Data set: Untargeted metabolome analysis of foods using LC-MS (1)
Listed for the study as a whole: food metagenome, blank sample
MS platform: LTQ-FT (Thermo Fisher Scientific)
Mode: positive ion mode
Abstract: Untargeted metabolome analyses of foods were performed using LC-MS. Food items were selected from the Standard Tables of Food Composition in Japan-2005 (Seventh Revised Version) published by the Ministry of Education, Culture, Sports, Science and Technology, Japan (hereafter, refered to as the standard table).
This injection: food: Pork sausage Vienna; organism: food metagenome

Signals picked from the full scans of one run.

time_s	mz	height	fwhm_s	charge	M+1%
3584	169.086	3.1e4	25	-	-
3584	677.013	1.1e4	193	-	-
3584	426.287	6.2e3	17	-	-
3587	229.086	1.1e4	21	-	-
3587	560.323	1.1e4	219	-	-
3587	391.174	9.3e3	21	-	-
3587	526.308	6.1e3	75	-	-
3587	387.218	4.9e3	84	-	-
3587	369.206	4.8e3	82	-	-
3591	747.088	9.5e3	30	-	-
3591	311.222	6.3e3	89	-	-
3594	964.820	1.7e4	379	-	-
3594	346.258	3.6e3	26	-	-
3598	440.267	6.4e3	101	-	-
3598	518.290	4.6e3	52	-	-
3601	408.279	4.9e3	58	-	-
3601	172.169	3.8e3	41	-	-
3601	207.158	3.7e3	40	-	-
3604	355.226	3.8e3	34	-	-
3607	890.849	1.4e4	16	-	-
3607	773.264	1.1e4	13	-	-
3611	786.448	1.4e4	13	-	-
3613	673.218	8.3e3	52	-	-
3613	422.257	6.3e3	83	-	-
3621	315.133	5.0e4	24	1	14
3621	302.138	1.8e4	48	-	-
3621	504.186	5.1e3	16	-	-
3625	320.149	1.6e4	41	-	-
3625	373.240	5.1e3	65	-	-
3625	320.207	4.3e3	53	-	-
3630	606.340	1.5e4	22	-	-
3630	562.949	1.4e4	258	-	-
3630	392.228	7.0e3	65	-	-
3630	306.190	6.8e3	93	-	-
3630	360.238	6.1e3	81	-	-
3634	516.233	4.5e4	23	1	30
3634	498.187	2.2e4	26	-	-
3634	363.143	1.6e4	22	-	-
3634	1120.632	9.9e3	26	-	-
3634	747.092	9.7e3	74	-	-
3639	561.196	1.1e4	94	-	-
3639	1124.102	1.0e4	37	-	-
3639	748.643	9.5e3	90	-	-
3639	839.171	7.0e3	70	-	-
3639	519.581	4.8e3	33	-	-
3644	631.274	2.6e4	17	-	-
3644	329.149	1.4e4	26	-	-
3644	440.269	6.9e3	81	-	-
3644	422.252	4.3e3	22	-	-
3647	547.279	2.4e4	17	-	-
3647	387.201	2.0e4	22	-	-
3647	481.133	7.0e3	187	-	-
3647	610.577	6.4e3	34	-	-
3655	386.252	1.8e4	18	-	-
3664	466.315	3.1e4	24	-	-
3670	215.145	7.1e3	33	-	-
3675	834.494	4.6e4	35	3	155
3675	330.263	1.4e4	20	-	-
3675	444.175	5.1e3	29	-	-
3680	361.164	3.0e4	20	-	-
3680	520.226	1.4e4	20	-	-
3680	959.681	9.9e3	164	-	-
3680	378.248	9.6e3	380	-	-
3680	422.257	5.9e3	51	-	-
3680	408.276	5.0e3	55	-	-
3690	387.180	2.4e4	31	-	-
3690	422.217	2.0e4	31	-	-
3690	518.251	1.5e4	24	-	-
3690	427.173	1.2e4	22	-	-
3690	387.217	6.4e3	80	-	-
3690	172.169	3.8e3	40	-	-
3695	333.263	5.1e4	22	-	-
3695	348.273	1.8e4	36	-	-
3695	313.237	1.4e4	40	-	-
3695	295.226	1.3e4	36	-	-
3707	318.134	2.5e4	26	-	-
3707	431.193	9.0e3	21	-	-
3707	518.835	6.7e3	78	-	-
3707	360.237	6.1e3	40	-	-
3711	346.257	4.5e3	46	-	-
3716	364.269	6.1e3	68	-	-
3716	325.214	4.2e3	31	-	-
3721	534.280	7.3e4	22	1	28
3721	421.221	7.0e4	22	1	28
3721	468.257	3.2e4	23	-	-
3721	452.261	1.6e4	17	-	-
3721	451.231	1.5e4	18	-	-
3721	498.186	1.5e4	23	-	-
3721	408.237	8.3e3	17	-	-
3721	1122.343	7.3e3	31	-	-
3725	443.204	3.6e4	22	-	-
3725	843.093	1.7e4	435	-	-
3725	246.152	1.1e4	29	-	-
3729	673.213	9.1e3	52	-	-
3733	315.133	8.3e4	25	1	20
3733	480.211	1.4e4	29	-	-
3733	563.829	8.1e3	46	-	-
3742	440.264	6.2e3	54	-	-
3745	516.975	1.0e4	198	-	-
3749	631.275	9.1e4	20	1	42
3749	422.217	3.4e4	20	-	-
3749	750.200	1.3e4	51	-	-
3749	518.251	8.5e3	17	-	-
3749	674.481	5.4e3	38	-	-
3753	375.202	4.2e4	25	-	-
3753	405.190	2.1e4	20	-	-
3753	427.172	1.9e4	20	-	-
3753	346.164	1.3e4	28	-	-
3753	309.203	4.6e3	20	-	-
3758	747.081	1.1e4	161	-	-
3762	244.190	4.6e4	24	-	-
3762	610.560	7.0e3	56	-	-
3762	328.154	5.4e3	19	-	-
3762	408.274	3.5e3	29	-	-
3766	481.130	7.0e3	157	-	-
3769	274.143	1.7e4	19	-	-
3769	516.966	7.8e3	39	-	-
3773	396.258	4.3e3	73	-	-
3777	526.317	5.1e3	39	-	-
3781	450.321	6.2e4	19	1	25
3781	1027.603	9.2e3	18	-	-
3781	369.207	4.8e3	23	-	-
3789	690.500	7.0e3	23	-	-
3789	408.223	5.1e3	20	-	-
3792	562.952	1.2e4	122	-	-
3792	302.214	1.0e4	14	-	-
3795	562.512	4.1e3	39	-	-
3797	431.218	5.9e3	13	-	-
3797	839.141	5.3e3	21	-	-
3797	283.262	5.2e3	33	-	-
3799	816.635	1.5e4	50	-	-
3799	563.834	7.4e3	53	-	-
3799	289.164	5.4e3	31	-	-
3799	318.192	4.3e3	16	-	-
3802	343.210	3.9e3	39	-	-
3805	1150.556	1.6e4	22	-	-
3805	1020.548	7.1e3	42	-	-
3805	610.560	6.3e3	43	-	-
3805	325.194	3.5e3	33	-	-
3809	306.190	4.5e3	34	-	-
3812	346.258	5.0e3	82	-	-
3816	426.288	8.7e3	67	-	-
3816	172.169	4.5e3	59	-	-
3816	391.250	4.2e3	40	-	-
3823	816.426	1.2e4	25	-	-
3823	967.422	1.1e4	25	-	-
3823	377.158	7.4e3	15	-	-
3825	817.033	9.1e3	77	-	-
3825	816.230	4.9e3	18	-	-
3828	748.637	1.0e4	32	-	-
3828	518.837	6.9e3	58	-	-
3830	868.826	1.1e4	33	3	199
3834	816.831	1.1e4	82	-	-
3837	334.185	1.0e4	33	-	-
3841	352.175	4.9e4	22	1	24
3841	335.148	4.2e4	22	1	19
3841	448.207	4.1e4	22	1	25
3841	272.258	1.1e4	19	-	-
3849	675.752	7.8e3	75	-	-
3849	396.259	4.9e3	29	-	-
3849	213.148	4.2e3	15	-	-
3853	750.202	1.2e4	40	-	-
3856	200.237	1.3e4	20	-	-
3856	613.690	6.5e3	24	-	-
3858	412.305	1.9e4	27	-	-
3858	1120.592	9.4e3	32	-	-
3858	474.279	6.6e3	255	-	-
3860	631.271	8.3e3	18	-	-
3860	847.065	5.8e3	29	-	-
3860	518.286	5.6e3	22	-	-
3863	854.518	5.8e3	39	-	-
3863	387.219	5.5e3	155	-	-
3863	390.266	4.2e3	15	-	-
3866	673.219	7.9e3	27	-	-
3868	1122.347	6.1e3	50	-	-
3868	526.372	5.5e3	37	-	-
3868	288.289	5.0e3	13	-	-
3872	610.563	7.1e3	35	-	-
3872	562.512	4.3e3	29	-	-
3880	331.117	2.6e4	24	-	-
3880	444.175	2.5e4	26	1	40
3880	316.284	2.4e4	24	-	-
3880	333.133	1.9e4	26	-	-
3880	332.124	1.1e4	24	-	-
3880	747.083	9.8e3	42	-	-
3880	229.155	7.7e3	24	-	-
3888	550.380	5.4e3	41	-	-
3892	847.054	5.9e3	30	-	-
3892	585.333	5.2e3	17	-	-
3895	371.149	8.1e3	60	-	-
3895	472.315	3.1e3	35	-	-
3899	388.305	2.7e4	33	1	21
3899	448.308	1.3e4	22	-	-
3899	502.214	8.0e3	24	-	-
3902	214.180	1.5e4	31	-	-
3902	389.158	9.3e3	18	-	-
3906	562.949	1.2e4	21	-	-
3906	294.170	9.0e3	20	-	-
3906	172.170	4.7e3	38	-	-
3906	279.159	3.3e3	52	-	-
